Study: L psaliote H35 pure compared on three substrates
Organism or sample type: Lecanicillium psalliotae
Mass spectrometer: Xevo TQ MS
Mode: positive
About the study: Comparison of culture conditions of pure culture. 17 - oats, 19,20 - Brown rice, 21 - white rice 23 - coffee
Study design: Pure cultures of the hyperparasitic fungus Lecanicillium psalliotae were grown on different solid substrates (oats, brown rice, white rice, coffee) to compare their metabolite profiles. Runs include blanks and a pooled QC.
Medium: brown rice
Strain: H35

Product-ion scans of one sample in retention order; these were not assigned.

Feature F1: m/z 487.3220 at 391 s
strong (>30%): 487.3263
medium (5-30%): 95.0846 133.1031 163.0765 221.1729 235.1005 243.2137 352.1494 379.2576 400.2129 447.2445 457.3063 471.3451 475.3442

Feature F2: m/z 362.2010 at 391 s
strong (>30%): 230.1539 262.1814 294.2060
medium (5-30%): 208.1354 231.1534 239.1407 248.1635 263.1794 295.2044 344.2194

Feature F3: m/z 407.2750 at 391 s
strong (>30%): 81.0701 111.0737 213.1262 214.1243 225.1305 235.1446 241.1593 265.1554 334.2800 364.3218 365.2902 373.3022 389.2787 391.2972

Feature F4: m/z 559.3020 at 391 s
strong (>30%): 491.2118 542.3172 542.4971 543.4949
medium (5-30%): 180.0996 284.1275 298.1450 384.2437 395.1708 442.2934 514.3785 527.3899 541.3192 544.5138

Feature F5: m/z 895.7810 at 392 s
strong (>30%): 137.1311 638.4568 783.4230 864.3880
medium (5-30%): 715.0323 791.4000 864.5664 865.4385 866.7125

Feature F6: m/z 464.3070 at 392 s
strong (>30%): 418.3094 446.3054 464.3123
medium (5-30%): 171.2026 307.1199 310.1469 328.1485 329.1582 339.1667 354.1350 419.3164 422.3085 436.3194 447.3023

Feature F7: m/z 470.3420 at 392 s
strong (>30%): 251.1189 279.1115 410.3273 424.3416 440.3182 442.3504 455.3085 470.3476
medium (5-30%): 267.2363 324.2499 398.1882 411.3280 431.2758 452.3269

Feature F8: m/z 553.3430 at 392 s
strong (>30%): 180.1014 439.2408 440.2412
medium (5-30%): 166.0857 276.1592 370.2287 380.2242 396.2302 398.2382 423.2332 441.2561 495.3377 534.4871 536.3004

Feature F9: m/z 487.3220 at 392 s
strong (>30%): 426.3122 427.3239 458.2757
medium (5-30%): 165.0654 185.1010 191.1364 214.1058 259.1362 332.3107 345.2477 428.3679 455.2757 457.3031 468.3567

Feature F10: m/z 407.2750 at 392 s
strong (>30%): 276.2181 283.1707 284.1750 389.2832 391.2948 391.3117 407.2751
medium (5-30%): 169.0976 211.1523 239.1430 243.1309 263.1441 337.2173 366.2488

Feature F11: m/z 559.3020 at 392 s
strong (>30%): 180.1071 277.2259 375.3051 540.3723
medium (5-30%): 108.0899 121.1038 298.1407 314.2707 349.1343 350.1618 447.2176 491.2081 542.5034 545.4084

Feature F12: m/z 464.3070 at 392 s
strong (>30%): 137.0629 328.1651 418.3123 419.3153 446.2964 446.3148 447.3120
medium (5-30%): 168.0855 244.0936 300.1667 328.1464 418.3470 436.2169 445.3208

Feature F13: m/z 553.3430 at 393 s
strong (>30%): 166.0858 180.1010 356.2123 356.2354 370.2416 439.2621 440.2432 536.2962
medium (5-30%): 357.2262 398.2439 412.2402 520.3751 535.3071 537.3578

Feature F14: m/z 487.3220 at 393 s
strong (>30%): 426.3234
medium (5-30%): 137.0612 269.1202 280.2484 291.1724 295.2213 342.2669 360.2784 408.3018 427.3267 428.3379 458.2500 469.3569 470.3439

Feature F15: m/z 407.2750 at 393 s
strong (>30%): 145.1003 226.1323 245.1523 249.1679 265.1612 268.1776 283.1658 284.1781 368.2601 375.1915 389.2797
medium (5-30%): 285.1837 363.4039 391.3026

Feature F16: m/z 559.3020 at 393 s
strong (>30%): 540.3633 542.4849
medium (5-30%): 69.0721 136.0665 180.1052 215.1237 247.2518 284.1192 362.2974 428.2412 444.1785 447.2370 449.1961 541.3611

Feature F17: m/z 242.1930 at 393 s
strong (>30%): 88.0783 107.0844 157.1040 158.1546 161.1303 182.0883 187.1125 199.1477 201.1652 223.1409 225.1644 226.0964 226.1424 229.7863

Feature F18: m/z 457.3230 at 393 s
strong (>30%): 235.1818 263.1750 407.2938 425.3027 431.3258
medium (5-30%): 221.1642 331.2602 332.2222 397.3109 408.2958 424.3182 426.3068 427.2834 432.3278

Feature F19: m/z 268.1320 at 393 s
strong (>30%): 253.1579
medium (5-30%): 144.0962 172.0879 185.1368 209.1347 211.1452 224.1495 224.1624 225.1656 226.1622 226.1755 228.2351 235.1496 254.1637

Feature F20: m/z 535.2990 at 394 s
strong (>30%): 262.2522 263.2560 280.2641 438.2223
medium (5-30%): 166.0834 180.1029 276.1603 329.1870 356.2237 370.2299 380.2181 398.2295 423.2238 439.2298

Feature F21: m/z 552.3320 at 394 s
strong (>30%): 140.1081 166.0883 180.1007 284.1634 343.2001 356.2194 398.2360 438.2305 439.2559 440.2401 513.3185 514.3188 534.2937 535.2952

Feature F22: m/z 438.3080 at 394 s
strong (>30%): 149.1335 159.1201 189.0952 250.1245 254.1304 280.2450 346.2322 394.3374 410.3275 412.3429 413.3461 422.3641 423.2864 424.3419

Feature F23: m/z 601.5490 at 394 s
strong (>30%): 107.0871 255.2513 296.2573 305.1841 322.2736 536.5057 537.5056 554.5001 556.2532 571.2872 573.3104 582.4938 583.5055 591.3523

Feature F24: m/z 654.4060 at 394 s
strong (>30%): 213.0558 375.2544 377.3232 399.3132 452.1917 465.2070 499.3776 525.3237 536.3196 624.3610 625.3805 637.4471 638.3300 652.4934

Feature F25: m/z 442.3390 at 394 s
strong (>30%): 160.1217 211.1179 235.1393 247.2400 275.2400 283.2870 319.1658 368.1777 410.2249 413.3097 423.2835 425.2900 425.3126 426.3210

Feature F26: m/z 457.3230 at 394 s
strong (>30%): 191.0967 235.1817 263.1768 407.2939 425.2981 430.3051 431.3252 443.3282
medium (5-30%): 200.1611 309.1923 364.3078 425.3194 432.3307 442.2790

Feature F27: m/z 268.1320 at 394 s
strong (>30%): 224.1559 253.1573
medium (5-30%): 133.0962 186.1003 209.1289 209.1419 210.1381 211.1448 225.1620 226.1711 235.1460 239.1452 249.1611 254.1643

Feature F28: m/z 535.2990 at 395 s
strong (>30%): 166.0882 262.2534 423.2281
medium (5-30%): 95.0492 137.0598 152.0728 180.1011 263.2536 300.1598 379.2431 380.2264 381.2218 440.2432 519.2799

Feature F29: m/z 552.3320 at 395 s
strong (>30%): 140.1071 166.0853 180.1022 395.2289 423.2206 440.2493 536.3092
medium (5-30%): 178.0901 181.1055 278.1721 397.2481 421.2206 440.2205 518.2919

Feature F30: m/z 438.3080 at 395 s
strong (>30%): 438.3131
medium (5-30%): 173.0944 274.1847 299.1501 343.2094 365.2689 366.2624 385.3239 401.2238 407.3151 412.3395 421.2927 423.2452 423.2865

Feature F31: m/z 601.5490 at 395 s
strong (>30%): 133.0863 135.1183 161.1295 178.0883 322.2668 356.2614 404.3038 536.5156 556.2682 559.2722 571.2758 572.2810 573.2880 583.5145

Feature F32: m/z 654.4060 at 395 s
strong (>30%): 119.0904 122.1008 171.0811 212.0498 248.0915 280.0778 338.2588 366.2515 384.2337 440.2477 538.3093 609.5519 613.3959 654.4071

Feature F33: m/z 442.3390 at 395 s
strong (>30%): 203.1006 207.0992 285.3020 301.1613 368.2802 401.2247 415.3230 425.3134 426.2802
medium (5-30%): 161.0969 161.1310 175.1118 317.1771 424.2823

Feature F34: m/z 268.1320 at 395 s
strong (>30%): 224.1563 253.1593
medium (5-30%): 132.0916 159.0796 183.1170 209.1329 214.1360 223.1456 225.1626 226.1664 235.1460 250.1718 254.1565 254.1720

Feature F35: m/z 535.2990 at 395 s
strong (>30%): 262.2536 497.3256
medium (5-30%): 137.0591 149.1354 166.0865 180.1026 263.2585 280.2595 314.1643 381.2172 423.2153 423.2336 425.2112 518.2695

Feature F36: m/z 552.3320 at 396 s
strong (>30%): 137.0594 140.1063 166.0882 180.0940 180.1049 276.1579 395.2560 398.2325 437.2482 439.2517 440.2477 493.3066 511.3433 536.3075

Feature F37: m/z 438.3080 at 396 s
strong (>30%): 105.0747 156.1110 166.0910 203.1014 247.1219 273.1121 309.0627 309.1451 369.1937 378.2762 394.3307 412.3351 421.3018 423.2850

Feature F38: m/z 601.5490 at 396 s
strong (>30%): 554.2511 571.2775
medium (5-30%): 254.0745 297.1310 298.1047 299.1553 392.2540 444.1805 461.2091 503.2204 555.2622 556.2557 572.2812 573.2933

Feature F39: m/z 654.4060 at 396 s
strong (>30%): 219.2045 267.1760 278.1388 403.2389 463.3692 484.3289 540.1895 552.1946 610.5143 615.3853 622.3309 628.3942 637.3850 654.4060

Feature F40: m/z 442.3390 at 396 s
strong (>30%): 425.3129 442.3361
medium (5-30%): 147.1268 221.1263 239.1426 283.1731 396.3439 398.4032 415.3249 416.3295 423.2406 423.2832 426.3018 427.2651

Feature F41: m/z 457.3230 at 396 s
strong (>30%): 120.0892 206.1772 247.1311 284.1725 369.2755 415.2375 415.3018 418.3213 425.3018 438.2738
medium (5-30%): 175.1448 271.1980 299.2519 407.2848

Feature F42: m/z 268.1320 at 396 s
strong (>30%): 224.1562 253.1583
medium (5-30%): 173.0961 193.0602 209.1295 209.1413 225.1620 226.1746 235.1546 235.2017 240.1491 249.1658 254.1572 254.1711

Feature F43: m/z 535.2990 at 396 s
strong (>30%): 262.2529
medium (5-30%): 137.0623 140.1105 166.0866 180.1011 250.2539 263.2570 264.2672 280.2633 382.2403 423.2309 497.3235 498.3283 535.2960

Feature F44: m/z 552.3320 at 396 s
strong (>30%): 166.0894 180.1027 276.1602 394.2381
medium (5-30%): 248.1641 274.1458 289.1759 365.2054 393.2373 395.2224 493.3300 507.2452 511.3317 552.3294

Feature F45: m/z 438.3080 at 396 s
strong (>30%): 215.1756 244.1363 255.2422 407.0987 421.2845 421.3682 423.2855 438.3025
medium (5-30%): 195.1178 221.1401 253.1230 307.2102 316.1792 405.2799

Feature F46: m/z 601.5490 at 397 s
strong (>30%): 554.2540 571.2808 572.2806
medium (5-30%): 254.0807 297.1349 298.1391 444.1738 461.2044 503.2098 553.2652 555.2578 586.2581 586.2827
weak (<5%): 504.2212

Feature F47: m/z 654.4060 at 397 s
strong (>30%): 186.1085 250.1360 278.1202 356.1749 367.2126 374.2185 377.3203 393.0310 563.4201 588.4599 612.6461 620.3562 624.3355 635.3792

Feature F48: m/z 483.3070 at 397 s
strong (>30%): 483.3087
medium (5-30%): 184.1839 267.1751 273.0921 310.2727 337.2706 351.3998 437.2875 456.3631 465.2990 466.2974
weak (<5%): 163.0703 282.2747 283.1684

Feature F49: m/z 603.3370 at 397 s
strong (>30%): 554.2529 571.2807
medium (5-30%): 254.0791 297.1359 298.1501 461.2014 503.2176 555.2546 556.2632 572.2797 573.2715 586.2749
weak (<5%): 444.1820 573.3043

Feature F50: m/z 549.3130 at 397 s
strong (>30%): 95.0496 137.0608 140.1052 166.0852 180.1056 276.1608 276.2715 286.1438 300.1562 395.2332 437.2408 446.1913 464.2056 514.2607

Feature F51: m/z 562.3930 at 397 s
strong (>30%): 264.2651 294.2792 544.3653 562.3928
medium (5-30%): 86.0575 276.2702 295.2808 412.2112 496.3399 514.3561 515.3540 526.3537 529.3149 545.3662

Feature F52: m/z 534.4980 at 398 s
strong (>30%): 262.2518
medium (5-30%): 250.2534 263.2581 280.2639 495.3116 497.3204 516.4789
weak (<5%): 124.0818 126.0921 245.2329 493.2968 503.2313 504.4730 517.4901

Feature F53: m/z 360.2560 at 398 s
strong (>30%): 296.2553 314.2637 332.2932 342.2781
medium (5-30%): 230.1534 262.1865 266.2453 278.2488 280.2718 290.1924 314.2835 330.2428 342.2516 343.2724

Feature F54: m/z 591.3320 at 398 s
strong (>30%): 298.1411 408.2177 559.2750 573.2969 574.3057
medium (5-30%): 256.0962 270.1569 284.1241 285.1309 297.1342 299.1502 523.2521 560.2870 561.2940

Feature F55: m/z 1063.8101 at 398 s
strong (>30%): 571.2766 572.2855 603.3041 604.3074
medium (5-30%): 483.3034 483.3258 554.2506 573.2991 605.3177
weak (<5%): 518.3239 574.3040 586.2592 587.2695 606.3208

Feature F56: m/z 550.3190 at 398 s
strong (>30%): 95.0497 137.0597 140.1087 166.0856 180.1031 274.1407 276.1606 276.2673 354.2015 368.2218 395.2316 438.2425 439.2379 464.2073

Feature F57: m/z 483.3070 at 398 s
strong (>30%): 465.2991 483.3065
medium (5-30%): 121.0636 204.1136 308.1335 383.1982 466.3072 467.3086
weak (<5%): 225.1196 257.2181 277.1382 339.2862 445.2728 453.2968

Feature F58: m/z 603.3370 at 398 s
strong (>30%): 554.2523 571.2763 572.2678
medium (5-30%): 254.0741 297.1317 298.1373 461.2054 503.2233 555.2529 556.2657 570.2784 572.2914 573.3000 586.2744

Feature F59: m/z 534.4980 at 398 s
strong (>30%): 262.2529
medium (5-30%): 166.0862 250.2569 263.2556 280.2632 395.2261 497.3327 516.4787
weak (<5%): 95.0485 105.0692 180.1005 300.1641 381.2266 517.4891

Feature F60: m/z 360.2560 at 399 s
strong (>30%): 107.0831 147.1064 230.1494 261.2338 262.1780 278.2473 296.2523 314.2652 320.2627 330.2470 331.2416 342.2513 342.2781
medium (5-30%): 93.0709
